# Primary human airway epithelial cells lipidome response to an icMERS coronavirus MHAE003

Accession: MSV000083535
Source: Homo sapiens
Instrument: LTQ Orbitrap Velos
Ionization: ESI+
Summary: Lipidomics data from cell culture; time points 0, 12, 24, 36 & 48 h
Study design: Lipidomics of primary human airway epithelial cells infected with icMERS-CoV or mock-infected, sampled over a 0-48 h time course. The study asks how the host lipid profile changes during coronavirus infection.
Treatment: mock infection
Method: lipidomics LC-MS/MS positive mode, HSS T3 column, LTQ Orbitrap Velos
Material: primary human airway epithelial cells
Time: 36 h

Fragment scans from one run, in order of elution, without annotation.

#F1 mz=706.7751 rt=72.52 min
{"m_z": [184.0200, 338.4024, 351.3701, 353.3922, 356.4225, 397.6503, 412.4260, 426.5037, 552.6677, 580.5361, 635.9163, 646.8525, 648.7556, 660.8768, 663.9531, 664.8102, 671.8722, 674.8273, 687.9221, 688.8593, 689.8470], "ab": [9, 14, 4, 2, 100, 2, 2, 12, 2, 2, 4, 2, 2, 3, 3, 2, 3, 2, 5, 55, 71]}

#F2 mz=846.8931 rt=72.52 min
{"m_z": [521.7019, 522.8223, 546.6190, 547.5784, 549.5591, 550.7053, 562.6973, 563.6400, 564.7289, 573.5171, 575.5941, 576.7391, 577.5986, 578.7166, 580.7023, 589.5718, 590.6685, 591.6561, 601.5012, 603.8169, 609.9292, 610.8647, 661.6249, 773.0278, 786.9456, 789.0237, 790.9045, 801.0792, 811.0435, 811.9620, 813.0300, 814.9711, 817.0859, 819.1379, 828.9573, 829.9106], "ab": [5, 5, 3, 62, 39, 6, 9, 24, 37, 24, 96, 6, 40, 12, 7, 19, 52, 4, 21, 13, 8, 18, 23, 4, 5, 7, 5, 6, 8, 34, 4, 5, 4, 4, 100, 86]}

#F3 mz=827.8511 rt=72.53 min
{"m_z": [267.2795, 281.2643, 295.2375, 309.3070, 323.2916, 337.3005, 351.3830, 365.4297, 379.4341, 393.4465, 407.4591, 421.4742, 449.5500, 463.5419, 477.6887, 491.6924, 533.7189, 575.4436, 617.7456, 659.6965, 743.9060, 751.9565, 753.9087, 757.9302, 767.9252, 769.9485, 771.9697, 781.9655, 786.0052, 791.9999, 793.0527, 796.0190, 797.9584, 809.3695, 810.0126, 810.9540], "ab": [3, 4, 4, 4, 5, 4, 3, 4, 4, 4, 4, 3, 4, 4, 4, 4, 4, 19, 3, 4, 3, 3, 4, 4, 5, 15, 6, 4, 4, 14, 4, 3, 5, 9, 100, 7]}

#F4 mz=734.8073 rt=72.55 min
{"m_z": [139.1321, 141.1564, 155.1353, 167.2138, 169.1895, 181.1835, 184.1612, 195.2390, 197.1909, 211.2180, 225.2441, 370.4310, 716.0801, 717.1152, 717.8717], "ab": [2, 1, 1, 2, 2, 2, 2, 1, 2, 1, 2, 7, 5, 22, 100]}

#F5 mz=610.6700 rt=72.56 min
{"m_z": [591.9098, 592.9182], "ab": [100, 12]}

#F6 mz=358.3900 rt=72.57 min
{"m_z": [339.3805, 340.3835, 358.3938], "ab": [32, 11, 100]}

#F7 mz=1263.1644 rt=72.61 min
{"m_z": [541.7917, 561.6880, 589.7831, 621.6604, 637.1525, 650.7201, 652.7383, 653.7522, 674.8182, 678.7500, 680.7113, 698.7573, 701.9921, 702.7794, 712.8330, 714.7753, 728.6676, 763.8153, 845.2338, 907.1249, 923.4091, 994.1312, 1003.7350, 1009.8959, 1077.2094, 1151.0574, 1176.5745, 1184.4071, 1203.2836, 1204.6234, 1205.4425, 1213.3885, 1227.5714, 1233.2543, 1245.1538, 1245.7659], "ab": [10, 13, 11, 9, 11, 27, 76, 18, 10, 10, 40, 11, 21, 28, 13, 16, 8, 13, 9, 12, 9, 9, 9, 10, 9, 12, 18, 9, 22, 15, 16, 10, 14, 23, 100, 41]}

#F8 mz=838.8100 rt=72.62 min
{"m_z": [184.0004, 502.5556, 509.7408, 523.6843, 537.5351, 538.5798, 550.5811, 551.6106, 553.6490, 564.6150, 565.5890, 568.6526, 579.5850, 583.5013, 585.7610, 593.6797, 600.6078, 669.9385, 670.9087, 684.8833, 751.3182, 754.8790, 761.6952, 778.8923, 779.7592, 780.8171, 782.8350, 790.9772, 791.6541, 792.5488, 794.9780, 803.0084, 820.0823, 821.0477, 821.9854, 823.0452], "ab": [4, 4, 4, 4, 25, 4, 5, 45, 4, 9, 100, 4, 29, 6, 4, 11, 4, 4, 5, 4, 4, 6, 16, 8, 7, 11, 23, 4, 46, 6, 6, 4, 8, 97, 76, 5]}

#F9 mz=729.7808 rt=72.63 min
{"m_z": [165.1068, 193.1714, 249.2722, 267.3001, 295.3323, 323.3816, 337.3807, 339.3353, 390.3315, 391.3353, 393.4653, 435.5186, 449.6838, 460.7021, 461.7133, 475.7024, 491.6559, 505.6936, 519.6675, 533.6442, 547.6531, 561.7344, 575.7643, 589.7233, 603.8171, 617.8082, 631.7692, 645.9229, 653.5442, 659.7332, 671.7769, 673.8939, 693.8331, 710.8943, 711.8993, 712.8879], "ab": [7, 3, 3, 3, 3, 4, 6, 4, 12, 16, 11, 7, 8, 8, 3, 4, 9, 11, 11, 11, 10, 12, 12, 11, 11, 11, 13, 10, 3, 10, 8, 15, 3, 11, 100, 7]}

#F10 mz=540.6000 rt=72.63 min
{"m_z": [149.0872, 243.8943, 261.7478, 283.3183, 297.3353, 300.3248, 301.3290, 302.3320, 311.3513, 338.9491, 339.3834, 355.1806, 368.4219, 380.8428, 385.4243, 393.1193, 417.4509, 419.0500, 455.5320, 467.5707, 491.3545], "ab": [7, 7, 7, 15, 12, 43, 100, 53, 11, 9, 9, 7, 8, 9, 8, 7, 8, 9, 8, 8, 7]}

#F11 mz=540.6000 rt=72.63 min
{"m_z": [301.3747, 302.3475, 303.0130, 329.3708, 367.4542, 368.4479, 494.9742, 507.1377, 522.6461, 523.4255], "ab": [100, 54, 5, 1, 2, 1, 1, 1, 5, 3]}

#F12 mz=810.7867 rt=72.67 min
{"m_z": [124.9499, 133.8776, 135.0802, 158.8369, 184.0727, 201.1257, 242.9473, 247.8754, 258.9409, 266.2579, 310.0552, 413.1074, 488.8401, 517.4433, 581.3661, 590.6627, 738.0540, 792.8392], "ab": [13, 15, 17, 11, 100, 16, 12, 13, 16, 17, 13, 13, 16, 50, 15, 13, 17, 19]}

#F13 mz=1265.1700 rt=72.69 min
{"m_z": [472.4130, 598.6608, 635.6300, 636.6923, 638.6663, 652.7979, 653.7374, 679.0867, 680.7274, 681.6371, 704.9580, 706.7676, 709.3629, 716.7684, 717.5011, 764.5686, 837.0620, 871.2311, 875.1371, 881.1052, 902.9758, 927.0309, 953.9965, 955.3193, 966.2456, 967.1841, 992.0712, 999.1581, 1005.1392, 1184.4834, 1203.5320, 1205.3770, 1207.2434, 1233.3323, 1246.5343, 1247.4713], "ab": [7, 7, 12, 16, 37, 100, 16, 10, 72, 9, 22, 12, 12, 10, 11, 8, 8, 13, 14, 8, 11, 11, 7, 8, 14, 13, 9, 20, 15, 10, 9, 10, 15, 7, 15, 72]}

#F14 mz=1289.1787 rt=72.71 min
{"m_z": [582.6147, 587.7695, 588.7965, 616.6675, 638.6344, 653.2231, 661.9607, 681.6531, 684.9138, 685.6580, 687.6918, 703.7707, 704.8359, 715.8116, 728.7526, 732.1357, 741.7980, 814.0687, 820.9907, 907.6522, 934.0808, 951.9652, 964.7058, 981.9736, 998.3011, 1035.2279, 1052.6525, 1056.4166, 1062.4485, 1157.4891, 1230.5016, 1240.7584, 1255.4968, 1260.1437, 1272.6344, 1273.5231], "ab": [22, 9, 8, 23, 13, 19, 20, 39, 20, 10, 24, 96, 29, 20, 29, 19, 17, 8, 8, 9, 31, 9, 18, 11, 30, 15, 9, 13, 30, 13, 15, 28, 17, 19, 100, 28]}

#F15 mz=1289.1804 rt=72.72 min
{"m_z": [420.3604, 474.5245, 489.5336, 585.8484, 587.6088, 603.6276, 651.7004, 652.6492, 678.5914, 679.3693, 680.7103, 685.4139, 687.2906, 698.8130, 700.5610, 702.6870, 705.5538, 725.7203, 727.9537, 728.6924, 730.8132, 739.2649, 740.8248, 951.0521, 972.0293, 1061.2815, 1098.1547, 1099.3466, 1203.4081, 1213.4181, 1215.3953, 1216.7892, 1229.5786, 1271.3556], "ab": [15, 13, 8, 30, 35, 14, 17, 68, 73, 36, 85, 30, 29, 10, 14, 63, 14, 45, 52, 50, 15, 20, 33, 100, 11, 18, 42, 26, 22, 13, 34, 16, 30, 36]}

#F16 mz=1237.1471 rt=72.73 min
{"m_z": [421.3771, 622.6129, 624.6316, 625.7941, 650.8232, 652.7469, 653.5023, 678.9634, 755.0023, 842.9357, 846.9683, 867.9756, 899.1477, 968.5367, 972.8071, 997.0966, 1021.2377, 1037.2451, 1052.3453, 1120.4377, 1124.5627, 1132.2751, 1146.5300, 1168.0896, 1177.4126, 1178.5200, 1191.3806, 1192.2571, 1192.8975, 1195.4117, 1201.4199, 1205.5967, 1208.2292, 1219.3584, 1220.4153, 1235.3287], "ab": [5, 8, 25, 6, 5, 35, 5, 5, 7, 5, 6, 5, 5, 7, 6, 5, 6, 9, 13, 5, 5, 6, 8, 5, 18, 19, 9, 5, 8, 6, 7, 7, 12, 100, 5, 6]}

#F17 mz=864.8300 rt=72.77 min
{"m_z": [95.0854, 97.1009, 113.8808, 115.0749, 117.0591, 181.0856, 207.8952, 221.9457, 281.3246, 337.4080, 352.9198, 360.7033, 388.2411, 574.4096, 582.0062, 628.6327, 649.7012, 864.8198], "ab": [34, 26, 21, 73, 19, 20, 23, 24, 20, 21, 20, 21, 19, 20, 25, 22, 19, 100]}

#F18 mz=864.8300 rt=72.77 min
{"m_z": [402.3859, 537.5653, 538.5371, 539.7766, 551.7236, 563.5962, 564.6897, 565.6929, 577.5950, 578.6211, 579.6194, 589.7021, 590.8926, 591.5895, 592.6647, 593.6621, 594.6732, 605.7073, 606.6044, 619.8527, 622.9562, 773.9209, 780.9836, 782.0111, 792.9774, 799.9579, 805.7960, 806.9747, 808.4489, 809.2329, 812.0688, 816.0641, 829.9534, 846.0686, 847.0688, 847.9692], "ab": [7, 7, 11, 9, 10, 22, 32, 95, 41, 11, 18, 11, 18, 75, 12, 20, 7, 15, 8, 8, 8, 6, 6, 7, 10, 9, 8, 11, 15, 9, 7, 10, 12, 27, 57, 100]}

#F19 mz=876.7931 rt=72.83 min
{"m_z": [549.6632, 551.5828, 575.6934, 576.8857, 577.6320, 578.6658, 579.6245, 603.6520, 604.6159, 605.6285, 631.7014, 842.0363, 858.2006, 859.3296, 859.9540], "ab": [2, 3, 8, 4, 100, 2, 4, 49, 2, 10, 2, 1, 1, 4, 15]}

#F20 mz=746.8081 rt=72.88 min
{"m_z": [184.0522, 284.3556, 326.3795, 354.4285, 436.7610, 438.5043, 491.7907, 494.5797, 505.7287, 536.7155, 547.3303, 564.7684, 565.8152, 592.7416, 603.9980, 604.8507, 605.6741, 606.5164, 620.8739, 648.8789, 662.8718, 686.9751, 687.7394, 688.9088, 690.8434, 700.9885, 702.9719, 704.8661, 711.0187, 711.9993, 716.9349, 718.0790, 719.3058, 727.9871, 728.9144, 729.9788], "ab": [32, 16, 5, 4, 3, 2, 2, 3, 2, 3, 6, 100, 4, 2, 3, 5, 53, 2, 3, 6, 3, 4, 3, 6, 3, 3, 5, 4, 7, 12, 4, 4, 3, 6, 89, 92]}

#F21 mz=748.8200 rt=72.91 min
{"m_z": [244.2769, 272.3287, 300.3117, 370.4437, 380.3737, 564.8577, 566.8004, 607.7471, 713.9398, 730.2854, 731.0150, 731.9199], "ab": [9, 33, 51, 6, 6, 5, 4, 4, 7, 7, 82, 100]}

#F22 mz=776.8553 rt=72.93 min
{"m_z": [155.1856, 167.1741, 169.1303, 197.2160, 286.2675, 314.3218, 451.1493, 520.6653, 534.8206, 717.1305, 718.7483, 720.9844, 741.7319, 747.1141, 757.9965, 759.0383, 759.9117], "ab": [2, 3, 2, 2, 2, 2, 2, 2, 2, 2, 3, 2, 2, 2, 7, 41, 100]}

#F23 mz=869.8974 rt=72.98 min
{"m_z": [309.2823, 337.3698, 351.3837, 365.3876, 393.4686, 435.4893, 449.4467, 463.4789, 491.5815, 519.6882, 547.6653, 561.6697, 575.6716, 603.4966, 617.7542, 659.8895, 701.9089, 715.9103, 729.9431, 743.8832, 757.9623, 772.0042, 781.9785, 786.0249, 793.9294, 800.1099, 810.0469, 812.0000, 813.9761, 824.1094, 828.1547, 834.0464, 840.0856, 851.0272, 852.0297, 853.0000], "ab": [3, 3, 3, 3, 4, 3, 4, 3, 4, 3, 3, 3, 4, 3, 4, 3, 3, 3, 3, 3, 4, 3, 4, 4, 3, 4, 6, 10, 7, 4, 4, 11, 3, 6, 100, 6]}

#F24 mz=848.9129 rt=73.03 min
{"m_z": [201.2231, 217.1806, 521.6075, 523.5605, 534.6122, 547.6808, 548.7737, 549.6080, 550.5248, 551.6755, 562.8077, 564.7999, 575.6011, 576.6146, 577.6411, 578.6221, 579.6885, 580.7378, 603.6179, 605.6826, 663.9043, 773.0314, 774.0104, 796.1122, 813.0570, 814.0948, 817.3215, 831.0345, 831.9998, 833.0629], "ab": [4, 1, 2, 3, 1, 7, 4, 100, 5, 18, 1, 1, 60, 5, 86, 2, 3, 1, 29, 1, 1, 2, 1, 4, 3, 21, 2, 29, 90, 1]}

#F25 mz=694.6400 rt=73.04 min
{"m_z": [135.8537, 155.8612, 172.2227, 187.8000, 188.1013, 282.3124, 288.1843, 290.1997, 300.3241, 338.3763, 339.3803, 352.3924, 353.3962, 356.3875, 357.3906, 358.3948, 367.0612, 376.1964, 381.4286, 570.0148, 621.9965, 640.3172, 675.7512, 676.7709, 688.0599], "ab": [3, 3, 3, 2, 3, 6, 2, 3, 5, 21, 12, 29, 27, 100, 96, 12, 2, 3, 4, 3, 3, 3, 14, 4, 3]}

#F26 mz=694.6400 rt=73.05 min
{"m_z": [282.3051, 300.3656, 356.4177, 357.4138, 358.3831, 370.4547, 594.8186, 596.6887, 636.5795, 637.7942, 638.7716, 675.8727, 676.9457, 677.8060], "ab": [5, 5, 99, 100, 17, 6, 5, 5, 6, 4, 5, 48, 56, 29]}

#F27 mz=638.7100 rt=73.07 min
{"m_z": [619.9172, 620.8851], "ab": [100, 19]}

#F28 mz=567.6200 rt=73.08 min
{"m_z": [282.3148, 283.3182, 352.3929, 436.4865, 437.4886, 478.5341, 479.5380], "ab": [100, 39, 5, 8, 8, 4, 4]}

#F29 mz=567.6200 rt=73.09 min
{"m_z": [202.1929, 282.3295, 283.3123, 310.3694, 353.4217, 354.4352, 520.6788, 521.7589, 548.7343, 549.6801], "ab": [1, 100, 26, 5, 2, 2, 2, 2, 4, 3]}

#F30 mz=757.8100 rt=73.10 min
{"m_z": [193.2043, 280.9948, 351.3397, 364.3128, 365.4010, 393.4734, 421.4590, 449.5256, 463.5332, 487.6823, 491.6763, 503.2839, 505.5867, 516.6056, 517.6265, 519.6888, 533.6655, 547.7650, 561.6190, 575.7076, 589.8307, 603.8080, 613.7265, 617.6314, 631.8057, 645.8013, 655.6482, 659.8728, 673.8254, 687.9381, 699.7614, 701.9437, 722.0620, 727.9360, 739.8944, 740.9553], "ab": [5, 6, 3, 3, 8, 7, 6, 6, 8, 3, 7, 7, 12, 11, 9, 8, 7, 10, 12, 8, 10, 9, 5, 11, 11, 13, 4, 5, 9, 7, 4, 7, 3, 4, 100, 4]}

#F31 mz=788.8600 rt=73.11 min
{"m_z": [184.0004, 193.1533, 284.3144, 504.6755, 520.6688, 521.6345, 552.7057, 564.8104, 578.7815, 592.7151, 603.6079, 606.7051, 689.9180, 690.8687, 704.9783, 728.8236, 729.8694, 730.9360, 731.8767, 732.9561, 739.0154, 745.8850, 746.8247, 752.9170, 753.9572, 754.9598, 756.9172, 769.9937, 770.9597, 771.9745], "ab": [35, 5, 8, 4, 4, 5, 14, 4, 4, 9, 8, 4, 4, 50, 7, 5, 4, 12, 6, 9, 4, 7, 7, 9, 35, 4, 4, 25, 99, 100]}

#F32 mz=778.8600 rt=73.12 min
{"m_z": [195.0153, 203.2456, 300.3645, 370.4371, 479.5238, 576.6681, 582.6405, 646.8829, 648.9372, 680.8313, 718.0820, 718.9490, 722.9363, 731.7799, 735.8546, 742.9102, 743.7419, 751.2336, 760.3688, 761.7421, 762.8496, 770.4242], "ab": [1, 1, 4, 3, 1, 1, 1, 1, 1, 2, 2, 1, 1, 1, 1, 2, 10, 1, 15, 100, 1, 1]}

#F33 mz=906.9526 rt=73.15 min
{"m_z": [521.6544, 523.5578, 549.6287, 551.6282, 577.6855, 578.6139, 579.5950, 580.6020, 599.6553, 603.7120, 604.6166, 605.6377, 606.6663, 607.6562, 608.5110, 625.6496, 632.6499, 633.6960, 634.8978, 635.7534, 651.7700, 661.6848, 663.7834, 836.1058, 842.1090, 850.0148, 850.9254, 853.9615, 872.0057, 888.3354, 889.2555, 889.9907], "ab": [2, 3, 3, 6, 10, 3, 16, 2, 1, 3, 14, 100, 26, 55, 1, 5, 5, 32, 1, 8, 1, 6, 3, 1, 3, 1, 1, 2, 4, 1, 9, 13]}

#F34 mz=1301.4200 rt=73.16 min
{"m_z": [352.4315, 618.8013, 636.8267, 637.7981, 638.6050, 664.8822, 665.8425, 666.9982], "ab": [1, 1, 94, 83, 4, 95, 100, 2]}

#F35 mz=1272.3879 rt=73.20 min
{"m_z": [296.3301, 352.3921, 590.6589, 608.6679, 636.6995, 646.7209, 664.7300], "ab": [2, 5, 2, 93, 36, 2, 100]}

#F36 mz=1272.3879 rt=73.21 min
{"m_z": [590.8128, 608.8021, 609.7040, 636.8516, 637.6039, 664.8835, 665.6962, 1272.3887], "ab": [2, 81, 4, 32, 1, 100, 4, 1]}

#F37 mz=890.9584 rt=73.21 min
{"m_z": [394.1102, 440.8016, 506.7779, 591.5378, 615.0651, 636.6874, 642.1794, 676.0531, 731.2273, 817.8171, 868.2702, 872.9667, 890.9683], "ab": [4, 4, 4, 8, 4, 4, 4, 5, 4, 4, 5, 5, 100]}

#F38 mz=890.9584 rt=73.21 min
{"m_z": [535.6680, 537.8434, 563.5890, 564.7395, 566.9147, 567.8701, 577.6984, 589.6813, 590.7505, 591.7161, 593.6472, 603.6259, 604.6685, 605.8284, 606.8039, 607.6677, 617.7885, 622.9015, 633.6580, 637.0082, 639.4452, 651.3083, 764.8317, 815.0217, 816.0743, 830.1409, 831.4017, 835.1165, 835.9233, 838.0532, 843.9589, 846.0280, 855.0082, 855.9924, 873.1140, 874.0133], "ab": [4, 2, 26, 3, 3, 4, 4, 9, 7, 63, 3, 15, 4, 13, 2, 4, 23, 3, 3, 3, 3, 3, 3, 3, 4, 2, 4, 5, 5, 10, 4, 3, 4, 45, 50, 100]}

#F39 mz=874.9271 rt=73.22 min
{"m_z": [203.0668, 519.7444, 549.7343, 550.6997, 551.7761, 552.6254, 574.6464, 575.6783, 576.6332, 577.7319, 578.7186, 590.8695, 591.8187, 592.8119, 593.6887, 601.6390, 602.7239, 603.6896, 604.6935, 605.8243, 606.6808, 609.8340, 618.7967, 619.8032, 630.6912, 690.6266, 783.1248, 802.0895, 820.0111, 823.0051, 840.2330, 841.0494, 842.0562, 857.1924, 858.1249, 859.0085], "ab": [1, 2, 1, 2, 2, 2, 2, 19, 33, 6, 9, 2, 2, 1, 2, 5, 8, 9, 17, 2, 2, 1, 2, 2, 1, 2, 3, 4, 2, 10, 5, 100, 2, 2, 18, 41]}

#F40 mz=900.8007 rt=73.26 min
{"m_z": [575.5035, 577.6427, 601.6099, 603.6394, 627.7328, 629.7553, 664.8542, 665.5389, 865.1564, 866.0818, 882.0822, 883.0955, 883.9188], "ab": [2, 5, 11, 7, 1, 2, 100, 4, 1, 1, 7, 12, 10]}
